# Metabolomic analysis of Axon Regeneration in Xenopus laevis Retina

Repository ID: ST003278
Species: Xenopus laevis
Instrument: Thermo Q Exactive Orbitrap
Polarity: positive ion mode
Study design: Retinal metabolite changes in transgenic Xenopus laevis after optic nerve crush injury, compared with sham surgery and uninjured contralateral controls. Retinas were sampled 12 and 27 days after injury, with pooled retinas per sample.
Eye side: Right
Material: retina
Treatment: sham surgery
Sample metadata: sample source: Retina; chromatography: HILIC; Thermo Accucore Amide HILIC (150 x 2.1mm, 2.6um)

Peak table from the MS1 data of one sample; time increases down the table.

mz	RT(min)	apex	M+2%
326.377	0.20	4.6e5	-
641.364	0.20	4.3e5	-
318.278	0.20	4.3e5	-
321.130	0.20	4.1e5	-
449.286	0.20	4.0e5	-
432.279	0.20	4.0e5	-
393.208	0.20	3.9e5	-
543.247	0.20	3.8e5	-
270.278	0.20	3.6e5	-
509.286	0.20	3.5e5	-
675.325	0.20	3.4e5	-
527.273	0.20	3.4e5	37
116.107	0.20	3.4e5	-
312.289	0.20	3.4e5	-
537.338	0.20	3.3e5	-
453.208	0.20	3.3e5	-
698.422	0.20	3.0e5	-
119.118	0.20	3.0e5	-
277.104	0.20	3.0e5	-
153.138	0.20	2.9e5	-
146.980	0.20	2.9e5	-
242.283	0.20	2.9e5	-
368.424	0.20	2.9e5	-
111.092	0.20	2.8e5	-
483.247	0.20	2.8e5	39
104.109	0.20	2.8e5	-
233.078	0.20	2.6e5	-
308.242	0.20	2.6e5	-
348.325	0.20	2.6e5	-
330.314	0.20	2.6e5	-
371.091	0.20	2.5e5	-
615.325	0.20	2.4e5	27
497.234	0.20	2.4e5	-
314.304	0.20	2.4e5	-
100.112	0.20	2.3e5	-
437.234	0.20	2.3e5	-
121.016	0.20	2.3e5	-
719.351	0.20	2.2e5	-
581.364	0.20	2.2e5	-
338.260	0.20	2.2e5	-
285.327	0.20	2.1e5	-
141.138	0.20	2.1e5	-
81.045	0.20	2.0e5	-
708.487	0.20	2.0e5	-
270.315	0.20	2.0e5	-
577.412	0.20	2.0e5	-
81.988	0.20	2.0e5	-
571.299	0.20	2.0e5	35
312.361	0.20	1.9e5	-
123.079	0.20	1.9e5	-
91.054	0.20	1.9e5	-
338.149	0.20	1.8e5	-
439.221	0.20	1.8e5	-
625.390	0.20	1.8e5	-
499.221	0.20	1.8e5	-
472.362	0.20	1.8e5	-
621.438	0.20	1.8e5	-
374.341	0.20	1.8e5	-
387.086	0.20	1.8e5	-
158.154	0.20	1.7e5	-
465.260	0.20	1.7e5	-
172.169	0.20	1.7e5	-
94.065	0.20	1.7e5	-
186.185	0.20	1.6e5	-
160.133	0.20	1.6e5	-
612.366	0.20	1.6e5	-
254.283	0.20	1.6e5	-
729.416	0.20	1.6e5	-
742.448	0.20	1.6e5	34
280.299	0.20	1.6e5	-
659.351	0.20	1.5e5	28
405.052	0.20	1.5e5	-
251.185	0.20	1.5e5	-
520.331	0.20	1.5e5	-
108.081	0.20	1.5e5	-
342.336	0.20	1.5e5	-
495.089	0.20	1.4e5	-
214.216	0.20	1.4e5	-
255.156	0.20	1.4e5	-
481.260	0.20	1.4e5	-
144.138	0.20	1.4e5	-
280.096	0.26	5.3e5	-
87.092	0.26	4.3e5	-
284.322	0.26	3.1e5	-
685.390	0.26	2.6e5	-
302.283	0.26	1.9e5	-
366.291	0.26	1.9e5	-
155.144	0.26	1.9e5	-
195.122	0.26	1.9e5	-
533.386	0.26	1.8e5	-
434.265	0.26	1.7e5	-
611.373	0.26	1.7e5	-
71.082	0.26	1.7e5	-
633.296	0.26	1.6e5	-
677.322	0.26	1.5e5	-
114.128	0.26	1.5e5	-
127.123	0.26	1.4e5	-
87.092	0.34	1.9e5	-
300.201	0.47	1.5e6	-
337.145	0.47	1.5e6	-
125.107	0.47	1.5e6	-
576.409	0.47	1.5e6	-
388.253	0.47	1.4e6	-
532.383	0.47	1.3e6	5
566.344	0.47	1.3e6	31
349.182	0.47	1.2e6	-
346.309	0.47	1.2e6	-
610.370	0.47	1.2e6	29
102.128	0.47	1.2e6	-
118.123	0.47	1.1e6	-
277.113	0.47	1.1e6	-
654.396	0.47	1.0e6	29
228.268	0.47	1.0e6	-
620.435	0.47	1.0e6	-
132.102	0.47	1.0e6	-
432.279	0.47	1.0e6	-
118.086	0.47	9.5e5	-
95.061	0.47	9.5e5	-
203.175	0.47	9.2e5	-
488.357	0.47	8.9e5	-
318.278	0.47	8.2e5	-
597.338	0.47	7.9e5	-
296.294	0.47	7.9e5	-
313.198	0.47	7.9e5	-
331.208	0.47	7.9e5	-
196.206	0.47	7.8e5	-
522.318	0.47	7.8e5	38
493.312	0.47	7.6e5	-
328.232	0.47	7.5e5	-
123.079	0.47	7.3e5	-
365.156	0.47	7.3e5	-
81.045	0.47	7.1e5	-
587.273	0.47	7.0e5	-
393.208	0.47	7.0e5	-
664.461	0.47	6.9e5	-
144.982	0.47	6.9e5	-
698.422	0.47	6.8e5	23
631.299	0.47	6.7e5	43
326.377	0.47	6.7e5	-
240.180	0.47	6.6e5	-
208.117	0.47	6.4e5	-
215.125	0.47	6.4e5	-
476.305	0.47	6.2e5	-
116.107	0.47	6.1e5	-
270.278	0.47	6.1e5	-
444.331	0.47	6.1e5	-
553.312	0.47	6.1e5	-
111.092	0.47	6.0e5	-
478.292	0.47	6.0e5	-
312.289	0.47	6.0e5	-
103.095	0.47	5.9e5	-
321.130	0.47	5.7e5	-
130.159	0.47	5.7e5	-
675.325	0.47	5.6e5	-
212.149	0.47	5.6e5	-
242.284	0.47	5.6e5	-
641.364	0.47	5.5e5	-
153.138	0.47	5.5e5	-
409.182	0.47	5.4e5	-
509.286	0.47	5.4e5	-
100.112	0.47	5.2e5	-
371.091	0.47	5.1e5	-
483.247	0.47	5.1e5	-
449.286	0.47	5.0e5	-
543.247	0.47	5.0e5	-
527.273	0.47	4.8e5	-
537.338	0.47	4.8e5	-
472.362	0.47	4.8e5	-
719.352	0.47	4.6e5	36
708.487	0.47	4.5e5	-
119.118	0.47	4.4e5	-
437.234	0.47	4.4e5	-
308.242	0.47	4.4e5	-
277.104	0.47	4.3e5	-
685.390	0.47	4.1e5	-
314.304	0.47	4.1e5	-
453.208	0.47	4.1e5	-
182.190	0.47	4.1e5	-
173.078	0.47	4.1e5	-
405.260	0.47	3.9e5	-
348.325	0.47	3.9e5	-
94.065	0.47	3.9e5	-
742.448	0.47	3.9e5	25
581.365	0.47	3.8e5	-
330.315	0.47	3.8e5	-
368.424	0.47	3.8e5	-
270.315	0.47	3.7e5	-
195.122	0.47	3.7e5	-
372.258	0.47	3.7e5	-
571.299	0.47	3.6e5	-
313.320	0.47	3.6e5	-
506.323	0.47	3.6e5	26
366.291	0.47	3.5e5	-
296.242	0.47	3.5e5	-
497.234	0.47	3.5e5	-
520.331	0.47	3.5e5	-
146.980	0.47	3.4e5	-
141.138	0.47	3.4e5	-
233.078	0.47	3.3e5	-
91.054	0.47	3.3e5	-
158.154	0.47	3.2e5	-
285.327	0.47	3.2e5	-
97.076	0.47	3.2e5	-
114.128	0.47	3.2e5	-
155.144	0.47	3.1e5	-
615.325	0.47	3.0e5	-
625.390	0.47	3.0e5	-
499.221	0.47	2.9e5	-
81.988	0.47	2.9e5	-
228.232	0.47	2.8e5	-
160.133	0.47	2.8e5	-
251.185	0.47	2.8e5	-
516.388	0.47	2.8e5	-
589.270	0.47	2.7e5	-
302.283	0.47	2.7e5	-
439.221	0.47	2.7e5	-
786.474	0.47	2.6e5	-
108.081	0.47	2.6e5	-
659.351	0.47	2.6e5	-
677.323	0.47	2.6e5	-
74.072	0.47	2.6e5	-
87.092	0.47	2.5e5	-
729.417	0.47	2.5e5	-
465.260	0.47	2.5e5	-
254.283	0.47	2.5e5	-
101.108	0.47	2.5e5	-
763.378	0.47	2.5e5	-
550.349	0.47	2.4e5	-
495.089	0.47	2.4e5	-
90.092	0.47	2.4e5	-
462.297	0.47	2.4e5	-
148.096	0.47	2.4e5	-
268.211	0.47	2.4e5	-
428.336	0.47	2.4e5	-
280.299	0.47	2.3e5	-
172.169	0.47	2.3e5	-
102.055	0.47	2.3e5	-
250.201	0.47	2.3e5	-
132.003	0.47	2.3e5	-
127.123	0.47	2.2e5	-
342.336	0.47	2.2e5	-
312.362	0.47	2.2e5	-
200.200	0.47	2.2e5	-
387.086	0.47	2.1e5	-
186.185	0.47	2.1e5	-
434.266	0.47	2.1e5	-
71.082	0.47	2.1e5	-
541.260	0.47	2.1e5	-
258.278	0.47	2.1e5	-
479.094	0.47	2.1e5	-
374.341	0.47	2.1e5	-
285.290	0.47	2.0e5	-
752.514	0.47	2.0e5	-
239.148	0.47	2.0e5	-
347.130	0.47	2.0e5	-
405.052	0.47	1.9e5	-
183.162	0.47	1.9e5	-
416.284	0.47	1.9e5	-
350.166	0.47	1.9e5	-
391.192	0.47	1.8e5	-
301.074	0.47	1.8e5	-
389.250	0.47	1.8e5	-
400.305	0.47	1.8e5	-
564.357	0.47	1.8e5	-
210.133	0.47	1.7e5	-
222.169	0.47	1.7e5	-
85.076	0.47	1.7e5	-
560.414	0.47	1.7e5	-
299.305	0.47	1.7e5	-
122.096	0.47	1.7e5	-
97.040	0.47	1.6e5	-
485.244	0.47	1.6e5	-
277.077	0.47	1.6e5	-
121.016	0.47	1.5e5	-
174.148	0.47	1.5e5	-
155.154	0.47	1.5e5	-
165.138	0.47	1.5e5	-
90.977	0.47	1.5e5	-
242.247	0.47	1.5e5	-
206.102	0.47	1.5e5	-
617.322	0.47	1.4e5	-
118.086	0.55	1.4e6	-
132.102	0.55	1.4e6	-
349.182	0.55	1.4e6	-
118.123	0.55	1.3e6	-
365.156	0.55	1.0e6	-
326.377	0.55	1.0e6	-
144.982	0.55	1.0e6	-
318.278	0.55	9.9e5	-
331.208	0.55	9.9e5	-
631.299	0.55	9.9e5	33
553.312	0.55	9.8e5	-
284.322	0.55	9.7e5	15
313.197	0.55	9.4e5	-
283.318	0.55	9.1e5	-
320.288	0.55	8.6e5	-
203.175	0.55	8.6e5	-
215.125	0.55	8.5e5	-
527.273	0.55	8.4e5	-
196.205	0.55	8.3e5	-
453.208	0.55	8.0e5	-
212.149	0.55	8.0e5	-
409.182	0.55	8.0e5	-
270.278	0.55	7.9e5	-
449.286	0.55	7.6e5	-
277.104	0.55	6.9e5	-
314.304	0.55	6.9e5	-
675.325	0.55	6.8e5	-
182.190	0.55	6.8e5	-
130.159	0.55	6.8e5	-
111.092	0.55	6.7e5	-
119.118	0.55	6.6e5	-
242.283	0.55	6.6e5	-
348.325	0.55	6.3e5	-
719.351	0.55	6.3e5	36
437.234	0.55	6.2e5	-
153.138	0.55	6.2e5	-
483.247	0.55	6.0e5	-
368.424	0.55	6.0e5	-
537.338	0.55	6.0e5	-
354.148	0.55	6.0e5	-
195.122	0.55	5.9e5	-
233.078	0.55	5.7e5	-
132.003	0.55	5.7e5	-
366.291	0.55	5.6e5	25
581.364	0.55	5.6e5	-
577.412	0.55	5.6e5	-
256.263	0.55	5.5e5	-
371.091	0.55	5.5e5	-
571.299	0.55	5.4e5	31
330.314	0.55	5.2e5	-
155.144	0.55	5.1e5	-
279.083	0.55	5.1e5	-
319.295	0.55	5.1e5	-
708.487	0.55	4.9e5	-
173.078	0.55	4.9e5	-
160.133	0.55	4.6e5	-
158.154	0.55	4.6e5	-
284.341	0.55	4.4e5	-
270.315	0.55	4.4e5	-
338.260	0.55	4.4e5	-
489.360	0.55	4.4e5	-
255.156	0.55	4.3e5	-
598.341	0.55	4.1e5	-
434.265	0.55	4.1e5	-
405.260	0.55	4.0e5	-
625.390	0.55	3.8e5	-
520.331	0.55	3.8e5	-
172.169	0.55	3.7e5	-
251.185	0.55	3.7e5	-
91.054	0.55	3.6e5	-
146.980	0.55	3.6e5	-
342.336	0.55	3.6e5	-
81.988	0.55	3.6e5	-
439.221	0.55	3.6e5	-
342.101	0.55	3.5e5	-
481.260	0.55	3.4e5	-
228.232	0.55	3.4e5	-
499.221	0.55	3.4e5	-
284.338	0.55	3.4e5	-
524.315	0.55	3.3e5	-
425.286	0.55	3.3e5	-
642.367	0.55	3.3e5	-
127.123	0.55	3.2e5	-
729.416	0.55	3.1e5	-
121.974	0.55	3.0e5	-
71.082	0.55	3.0e5	-
405.052	0.55	2.9e5	-
200.200	0.55	2.9e5	-
285.289	0.55	2.9e5	-
239.148	0.55	2.8e5	-
242.247	0.55	2.8e5	-
115.123	0.55	2.8e5	-
700.418	0.55	2.7e5	-
210.133	0.55	2.7e5	-
186.185	0.55	2.7e5	-
479.094	0.55	2.6e5	-
541.261	0.55	2.6e5	-
588.276	0.55	2.6e5	-
703.377	0.55	2.6e5	-
174.148	0.55	2.5e5	-
116.143	0.55	2.5e5	-
545.244	0.55	2.4e5	-
480.288	0.55	2.4e5	-
284.317	0.55	2.3e5	-
659.352	0.55	2.3e5	-
129.138	0.55	2.3e5	-
807.403	0.55	2.2e5	-
326.253	0.55	2.1e5	-
669.416	0.55	2.1e5	-
391.192	0.55	2.0e5	-
329.192	0.55	2.0e5	-
240.268	0.55	2.0e5	-
773.443	0.55	2.0e5	-
136.112	0.55	2.0e5	-
193.181	0.55	2.0e5	-
222.169	0.55	1.9e5	-
122.096	0.55	1.9e5	-
289.140	0.55	1.9e5	-
141.102	0.55	1.9e5	-
